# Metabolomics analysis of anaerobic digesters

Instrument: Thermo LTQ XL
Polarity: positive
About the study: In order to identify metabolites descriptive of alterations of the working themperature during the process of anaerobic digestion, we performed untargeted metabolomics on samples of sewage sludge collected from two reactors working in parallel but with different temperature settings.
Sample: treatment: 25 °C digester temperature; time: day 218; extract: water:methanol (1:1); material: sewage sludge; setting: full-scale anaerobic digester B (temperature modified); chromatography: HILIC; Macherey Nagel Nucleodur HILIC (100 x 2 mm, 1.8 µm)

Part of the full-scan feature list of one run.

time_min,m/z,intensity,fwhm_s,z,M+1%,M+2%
15.34,102.033,1.2e4,15,-,-,-
15.36,480.279,1.5e4,30,-,-,-
15.36,261.131,1.2e4,24,-,-,-
15.36,200.008,1.2e4,17,-,-,-
15.36,199.180,1.1e4,28,-,-,-
15.36,356.939,9.2e3,8,-,-,-
15.37,158.996,4.0e5,4,-,-,-
15.37,163.968,2.7e4,20,-,-,-
15.37,201.020,8.9e3,29,-,-,-
15.39,287.116,6.5e4,14,-,-,-
15.39,217.104,1.2e4,35,-,-,-
15.40,120.966,1.4e5,89,-,-,-
15.40,277.477,1.3e4,16,-,-,-
15.40,257.967,1.2e4,23,-,-,-
15.40,325.070,1.2e4,6,-,-,-
15.40,512.930,8.0e3,4,-,-,-
15.41,192.141,5.9e4,126,-,-,-
15.44,139.990,1.6e4,30,-,-,-
15.44,204.141,1.1e4,18,-,-,-
15.44,228.493,9.6e3,5,-,-,-
15.46,294.929,3.8e4,89,-,-,-
15.46,146.980,1.2e4,22,-,-,-
15.46,259.060,9.3e3,25,-,-,-
15.46,194.544,8.8e3,19,-,-,-
15.46,164.123,8.1e3,17,-,-,-
15.46,155.154,7.9e3,23,-,-,-
15.46,267.172,7.4e3,9,-,-,-
15.47,302.305,1.1e4,17,-,-,-
15.47,420.970,9.3e3,20,-,-,-
15.49,104.107,1.6e4,8,-,-,-
15.49,124.086,1.4e4,55,-,-,-
15.49,282.013,1.1e4,9,-,-,-
15.49,98.965,8.3e3,12,-,-,-
15.49,218.974,8.0e3,9,-,-,-
15.50,98.975,2.6e4,4,-,-,-
15.50,256.947,1.5e4,8,-,-,-
15.50,83.060,9.8e3,7,-,-,-
15.52,88.075,1.0e5,222,-,-,-
15.52,158.985,1.8e4,9,-,-,-
15.52,223.005,9.7e3,10,-,-,-
15.53,59.059,5.3e4,4,-,-,-
15.53,200.019,4.1e4,29,-,-,-
15.53,325.073,1.6e4,14,-,-,-
15.53,567.328,1.1e4,15,-,-,-
15.53,159.015,9.3e3,12,-,-,-
15.53,257.976,8.4e3,17,-,-,-
15.55,164.113,6.5e4,25,-,-,-
15.55,200.027,4.1e4,24,-,-,-
15.55,198.950,2.3e4,96,-,-,-
15.55,286.106,1.1e4,7,-,-,-
15.55,320.978,8.0e3,8,-,-,-
15.56,60.057,1.0e4,46,-,-,-
15.56,512.929,9.4e3,10,-,-,-
15.56,207.159,8.8e3,6,-,-,-
15.58,143.994,1.2e4,8,-,-,-
15.59,98.000,1.6e4,10,-,-,-
15.59,146.099,9.5e3,10,-,-,-
15.59,168.122,9.3e3,15,-,-,-
15.61,101.071,5.3e4,68,-,-,-
15.61,81.988,4.7e4,31,-,-,-
15.61,150.094,1.0e4,32,-,-,-
15.61,355.944,8.9e3,22,-,-,-
15.62,178.125,2.6e4,20,-,-,-
15.62,256.952,1.2e4,16,-,-,-
15.64,104.107,2.0e4,60,-,-,-
15.65,158.012,2.7e5,9,-,-,-
15.65,287.116,7.3e4,4,-,-,-
15.65,112.895,2.2e4,25,-,-,-
15.65,131.162,1.2e4,25,-,-,-
15.65,296.927,7.9e3,9,-,-,-
15.67,117.113,2.5e4,20,-,-,-
15.67,177.006,1.5e4,15,-,-,-
15.67,151.096,1.5e4,122,-,-,-
15.67,139.990,1.2e4,47,-,-,-
15.67,181.979,1.1e4,33,-,-,-
15.67,147.112,9.9e3,7,-,-,-
15.70,158.985,3.1e4,12,-,-,-
15.70,164.115,2.5e4,26,-,-,-
15.70,105.042,2.0e4,7,-,-,-
15.70,268.102,1.1e4,35,-,-,-
15.70,212.086,9.9e3,13,-,-,-
15.70,72.879,9.4e3,39,-,-,-
15.71,218.996,2.7e4,13,-,-,-
15.71,279.159,2.3e4,33,-,-,-
15.71,200.042,1.6e4,18,-,-,-
15.71,411.322,1.2e4,12,-,-,-
15.71,204.141,1.1e4,6,-,-,-
15.71,239.106,9.5e3,32,-,-,-
15.71,301.984,8.9e3,5,-,-,-
15.71,157.998,7.7e3,44,-,-,-
15.73,164.106,4.9e4,10,-,-,-
15.73,309.098,1.3e4,12,-,-,-
15.73,358.368,8.4e3,14,-,-,-
15.73,218.943,8.2e3,23,-,-,-
15.73,436.254,7.9e3,9,-,-,-
15.74,199.001,1.6e4,37,-,-,-
15.74,464.306,9.8e3,9,-,-,-
15.74,109.076,8.4e3,20,-,-,-
15.76,165.109,1.7e5,11,1,8,-
15.76,98.975,2.5e4,14,-,-,-
15.77,158.996,4.0e5,7,-,-,-
15.77,243.287,1.2e4,29,-,-,-
15.77,59.062,1.1e4,12,-,-,-
15.77,155.154,1.1e4,10,-,-,-
15.77,391.224,1.0e4,29,-,-,-
15.77,194.542,8.1e3,9,-,-,-
15.77,180.987,7.6e3,4,-,-,-
15.79,158.012,2.4e5,56,-,-,-
15.79,287.116,5.9e4,14,-,-,-
15.79,168.122,1.5e4,33,-,-,-
15.79,107.031,1.2e4,5,-,-,-
15.80,158.986,2.1e4,12,-,-,-
15.82,199.180,1.1e4,37,-,-,-
15.82,546.399,9.7e3,12,-,-,-
15.82,167.110,9.6e3,9,-,-,-
15.83,282.013,8.7e3,16,-,-,-
15.83,202.056,8.3e3,8,-,-,-
15.84,277.477,1.3e4,35,-,-,-
15.84,326.067,1.1e4,25,-,-,-
15.84,199.982,7.6e3,8,-,-,-
15.89,98.975,2.8e4,6,-,-,-
15.89,309.098,1.0e4,11,-,-,-
15.90,165.109,1.7e5,53,-,-,-
15.92,114.892,9.1e3,15,-,-,-
15.93,420.280,1.1e4,8,-,-,-
15.93,81.520,8.3e3,6,-,-,-
15.93,268.103,8.2e3,7,-,-,-
15.95,114.091,1.9e4,23,-,-,-
15.96,287.116,6.2e4,11,-,-,-
15.96,391.284,1.6e4,93,-,-,-
15.96,213.934,1.5e4,69,-,-,-
15.96,143.994,1.0e4,13,-,-,-
15.96,146.095,9.8e3,14,-,-,-
15.96,165.013,9.6e3,8,-,-,-
15.96,163.132,9.0e3,20,-,-,-
15.98,183.975,8.6e3,13,-,-,-
15.98,194.541,7.6e3,8,-,-,-
15.99,164.106,6.4e4,4,-,-,-
15.99,200.018,3.0e4,13,-,-,-
15.99,464.306,8.9e3,10,-,-,-
15.99,496.956,8.3e3,14,-,-,-
16.01,104.107,1.7e4,21,-,-,-
16.01,164.140,1.2e4,25,-,-,-
16.01,200.014,9.1e3,7,-,-,-
16.01,320.978,8.2e3,9,-,-,-
16.01,59.053,7.5e3,13,-,-,-
16.02,164.080,1.2e4,30,-,-,-
16.02,165.050,1.2e4,18,-,-,-
16.02,155.154,1.1e4,21,-,-,-
16.02,182.991,1.1e4,11,-,-,-
16.02,305.157,8.8e3,26,-,-,-
16.02,358.368,8.4e3,9,-,-,-
16.04,180.978,1.5e5,77,-,-,-
16.04,435.250,2.5e4,51,-,-,-
16.04,567.328,1.3e4,24,-,-,-
16.04,153.090,1.2e4,106,-,-,-
16.04,193.143,9.6e3,32,-,-,-
16.05,411.321,1.3e4,23,-,-,-
16.05,218.943,9.5e3,16,-,-,-
16.07,200.027,3.2e4,25,-,-,-
16.07,217.104,1.1e4,25,-,-,-
16.07,274.274,1.0e4,21,-,-,-
16.08,81.988,3.4e4,4,-,-,-
16.08,200.009,1.0e4,21,-,-,-
16.10,83.060,1.0e4,14,-,-,-
16.10,222.026,9.6e3,11,-,-,-
16.10,524.305,7.4e3,11,-,-,-
16.11,257.968,1.3e4,22,-,-,-
16.11,207.159,1.1e4,52,-,-,-
16.11,406.201,7.4e3,10,-,-,-
16.13,118.086,2.6e4,10,-,-,-
16.13,261.130,9.2e3,22,-,-,-
16.13,172.152,8.0e3,9,-,-,-
16.13,215.125,7.7e3,11,-,-,-
16.14,256.950,1.4e4,16,-,-,-
16.14,177.006,9.4e3,27,-,-,-
16.14,98.000,7.7e3,7,-,-,-
16.16,241.528,1.0e4,15,-,-,-
16.16,546.399,9.0e3,16,-,-,-
16.16,163.132,8.6e3,8,-,-,-
16.17,287.116,6.4e4,8,-,-,-
16.17,200.018,2.5e4,16,-,-,-
16.17,325.073,1.8e4,22,-,-,-
16.17,184.045,1.8e4,12,-,-,-
16.17,183.047,1.5e4,66,-,-,-
16.17,200.030,1.2e4,14,-,-,-
16.19,74.096,1.4e5,98,-,-,-
16.19,105.042,2.0e4,11,-,-,-
16.19,225.002,1.1e4,23,-,-,-
16.20,200.014,1.9e4,13,-,-,-
16.20,96.921,1.6e4,35,-,-,-
16.20,200.031,1.3e4,11,-,-,-
16.20,166.113,1.3e4,20,-,-,-
16.20,151.096,1.0e4,10,-,-,-
16.22,158.996,3.3e5,7,-,-,-
16.22,98.975,2.8e4,11,-,-,-
16.22,81.520,1.0e4,13,-,-,-
16.22,261.047,8.8e3,11,-,-,-
16.23,267.172,1.0e4,23,-,-,-
16.25,459.350,8.3e3,4,-,-,-
16.26,301.984,1.1e4,8,-,-,-
16.28,77.071,2.0e4,13,-,-,-
16.28,218.943,1.2e4,21,-,-,-
16.29,118.086,3.6e4,65,-,-,-
16.29,279.159,2.5e4,23,-,-,-
16.29,286.118,2.1e4,13,-,-,-
16.29,139.990,1.3e4,8,-,-,-
16.29,256.946,1.2e4,12,-,-,-
16.29,330.337,1.2e4,16,-,-,-
16.29,227.001,1.0e4,24,-,-,-
16.31,158.996,2.9e5,4,-,-,-
16.31,180.995,1.6e4,17,-,-,-
16.32,178.125,2.3e4,41,-,-,-
16.32,114.892,1.2e4,13,-,-,-
16.32,464.305,9.5e3,10,-,-,-
16.32,321.958,8.3e3,17,-,-,-
16.34,124.095,8.4e3,7,-,-,-
16.35,193.142,1.0e4,15,-,-,-
16.35,163.132,8.9e3,15,-,-,-
16.37,98.975,2.2e4,7,-,-,-
16.37,112.895,2.1e4,35,-,-,-
16.37,420.280,1.0e4,20,-,-,-
16.38,104.107,1.9e4,16,-,-,-
16.38,96.922,1.3e4,6,-,-,-
16.38,82.026,8.4e3,16,-,-,-
16.39,77.071,3.1e4,8,-,-,-
16.39,176.139,2.8e4,76,-,-,-
16.39,237.979,2.1e4,57,-,-,-
16.39,191.022,1.3e4,28,-,-,-
16.39,182.991,1.3e4,15,-,-,-
16.39,480.280,1.1e4,17,-,-,-
16.39,165.013,8.7e3,6,-,-,-
16.39,267.172,8.6e3,11,-,-,-
16.39,406.201,8.3e3,7,-,-,-
16.41,158.996,2.9e5,8,-,-,-
16.41,87.091,8.0e4,45,-,-,-
16.41,287.117,7.4e4,25,-,-,-
16.41,146.094,2.1e4,13,-,-,-
16.41,204.141,1.3e4,41,-,-,-
16.41,199.180,1.1e4,11,-,-,-
16.41,268.102,1.1e4,57,-,-,-
16.41,242.087,1.0e4,23,-,-,-
16.41,256.951,9.4e3,8,-,-,-
16.41,197.955,8.2e3,14,-,-,-
16.41,358.368,7.8e3,12,-,-,-
16.42,200.042,9.5e3,27,-,-,-
16.44,104.992,4.0e4,22,-,-,-
16.44,66.149,1.2e4,93,-,-,-
16.45,130.159,1.5e5,443,-,-,-
16.45,81.987,4.4e4,27,-,-,-
16.45,117.113,2.0e4,21,-,-,-
16.45,164.102,1.4e4,18,-,-,-
16.45,200.032,1.3e4,17,-,-,-
16.47,98.975,2.5e4,7,-,-,-
16.47,146.093,2.1e4,10,-,-,-
16.47,302.305,1.0e4,58,-,-,-
16.47,185.021,9.1e3,9,-,-,-
16.48,200.027,2.7e4,22,-,-,-
16.48,200.018,2.4e4,11,-,-,-
16.48,83.060,1.1e4,29,-,-,-
16.50,59.066,7.7e3,4,-,-,-
16.51,146.099,1.0e4,12,-,-,-
16.51,158.000,7.6e3,10,-,-,-
16.53,158.984,1.9e4,11,-,-,-
16.53,183.976,1.2e4,21,-,-,-
16.53,321.957,1.2e4,7,-,-,-
16.53,546.399,1.1e4,15,-,-,-
16.53,139.989,1.0e4,31,-,-,-
16.53,306.264,9.3e3,19,-,-,-
16.54,98.975,2.1e4,21,-,-,-
16.54,90.525,1.1e4,13,-,-,-
16.54,277.477,1.0e4,5,-,-,-
16.54,180.950,1.0e4,5,-,-,-
16.56,158.996,3.3e5,8,-,-,-
16.56,165.965,4.0e4,109,-,-,-
16.57,261.047,1.1e4,9,-,-,-
16.57,150.094,9.2e3,5,-,-,-
16.57,165.013,8.7e3,12,-,-,-
16.59,81.520,7.8e3,6,-,-,-
16.60,164.102,1.6e4,11,-,-,-
16.60,286.106,9.6e3,19,-,-,-
16.62,200.028,2.7e4,16,-,-,-
16.62,105.042,2.5e4,9,-,-,-
16.62,325.072,1.5e4,16,-,-,-
16.62,309.099,1.2e4,22,-,-,-
16.62,197.960,9.3e3,15,-,-,-
16.62,183.061,7.7e3,6,-,-,-
16.63,223.005,2.0e4,44,-,-,-
16.63,217.104,9.7e3,30,-,-,-
16.63,267.172,8.4e3,7,-,-,-
16.65,164.106,5.0e4,9,-,-,-
16.65,104.992,4.2e4,29,-,-,-
16.65,206.991,3.5e4,90,1,23,-
16.65,256.952,1.2e4,42,-,-,-
16.65,261.131,1.0e4,12,-,-,-
16.65,168.123,1.0e4,20,-,-,-
16.65,420.280,9.2e3,12,-,-,-
16.66,158.996,3.8e5,5,-,-,-
16.66,287.116,6.7e4,26,-,-,-
16.66,181.981,8.8e3,12,-,-,-
16.68,200.030,1.2e4,8,-,-,-
16.69,414.321,1.9e4,27,-,-,-
16.69,177.007,1.1e4,6,-,-,-
16.71,164.079,1.2e4,28,-,-,-
16.71,104.107,1.1e4,4,-,-,-
16.71,464.306,9.8e3,18,-,-,-
16.71,82.026,8.8e3,6,-,-,-
16.72,181.979,1.4e4,31,-,-,-
16.72,480.280,1.4e4,20,-,-,-
16.72,256.947,9.4e3,4,-,-,-
16.72,166.116,7.5e3,7,-,-,-
16.74,105.042,2.1e4,12,-,-,-
16.74,243.287,1.3e4,47,-,-,-
16.74,159.015,8.4e3,12,-,-,-
16.74,195.122,7.5e3,10,-,-,-
16.75,74.096,1.3e5,17,-,-,-
16.75,182.991,1.0e4,20,-,-,-
16.77,98.975,1.9e4,12,-,-,-
16.77,164.140,9.7e3,5,-,-,-
16.77,277.104,8.1e3,12,-,-,-
16.78,114.091,1.1e4,11,-,-,-
16.78,139.991,1.0e4,16,-,-,-
16.80,81.987,5.1e4,29,-,-,-
16.80,286.119,1.8e4,17,-,-,-
16.80,158.981,1.1e4,12,-,-,-
16.80,194.538,8.8e3,86,-,-,-
16.81,96.921,1.4e4,26,-,-,-
16.81,197.955,1.2e4,13,-,-,-
16.81,225.002,1.1e4,17,-,-,-
16.81,109.076,1.0e4,12,-,-,-
16.81,200.012,8.2e3,15,-,-,-
16.83,158.985,1.7e4,23,-,-,-
16.83,158.986,1.4e4,44,-,-,-
16.83,200.030,8.8e3,8,-,-,-
16.84,59.059,3.1e4,7,-,-,-
16.84,502.373,2.2e4,28,-,-,-
16.84,166.113,1.2e4,21,-,-,-
16.84,177.006,8.2e3,5,-,-,-
16.85,118.086,2.8e4,18,-,-,-
16.85,112.895,2.5e4,17,-,-,-
16.85,114.892,9.2e3,35,-,-,-
16.87,114.091,1.7e4,43,-,-,-
16.88,200.019,3.0e4,12,-,-,-
16.88,227.001,9.4e3,17,-,-,-
16.88,321.957,7.6e3,11,-,-,-
16.90,164.099,8.6e3,10,-,-,-
16.91,112.895,2.0e4,34,-,-,-
16.91,184.045,1.7e4,24,-,-,-
16.91,117.113,1.7e4,20,-,-,-
16.91,104.107,1.3e4,6,-,-,-
16.93,274.274,1.2e4,97,-,-,-
16.94,420.280,1.2e4,6,-,-,-
16.94,199.180,1.1e4,4,-,-,-
16.94,146.099,9.5e3,14,-,-,-
16.96,200.018,2.5e4,15,-,-,-
16.96,105.042,2.2e4,12,-,-,-
16.96,139.989,9.6e3,18,-,-,-
16.96,164.119,9.4e3,20,-,-,-
16.96,157.997,8.3e3,8,-,-,-
16.97,104.107,1.5e4,24,-,-,-
16.97,159.999,1.1e4,13,-,-,-
16.97,241.528,9.4e3,8,-,-,-
16.97,309.098,9.0e3,8,-,-,-
16.97,277.477,9.0e3,7,-,-,-
16.99,146.980,1.8e4,53,-,-,-
17.00,74.096,1.4e5,47,-,-,-
17.00,256.939,2.4e4,4,-,-,-
17.00,459.350,9.9e3,15,-,-,-
17.00,182.991,8.5e3,29,-,-,-
17.00,180.950,7.8e3,5,-,-,-
17.02,165.109,1.7e5,29,-,-,-
17.02,163.968,6.7e4,159,-,-,-
17.02,98.975,2.0e4,7,-,-,-
17.03,146.980,1.5e4,9,-,-,-
17.03,202.019,1.2e4,12,-,-,-
17.05,181.028,4.2e5,5,-,-,-
17.05,200.019,1.8e4,7,-,-,-
17.05,131.162,1.2e4,12,-,-,-
17.06,268.097,2.2e4,9,-,-,-
17.06,82.026,9.4e3,25,-,-,-
17.08,83.060,8.7e3,19,-,-,-
17.08,218.943,8.1e3,4,-,-,-
17.09,96.921,1.5e4,16,-,-,-
17.09,546.399,1.0e4,15,-,-,-
17.09,166.113,9.2e3,29,-,-,-
17.09,358.367,9.2e3,28,-,-,-
17.11,120.966,1.0e5,60,-,-,-
17.11,146.093,2.1e4,11,-,-,-
17.11,242.087,1.1e4,8,-,-,-
17.11,305.157,8.4e3,12,-,-,-
17.11,267.171,8.3e3,13,-,-,-
17.12,256.951,1.0e4,6,-,-,-
17.12,268.103,9.6e3,15,-,-,-
17.12,321.957,8.3e3,24,-,-,-
17.12,143.994,7.9e3,9,-,-,-
17.14,181.028,4.1e5,18,-,-,-
17.14,287.116,7.0e4,13,-,-,-
17.14,208.990,2.2e4,48,-,-,-
17.14,153.089,1.4e4,18,-,-,-
17.14,155.154,1.1e4,28,-,-,-
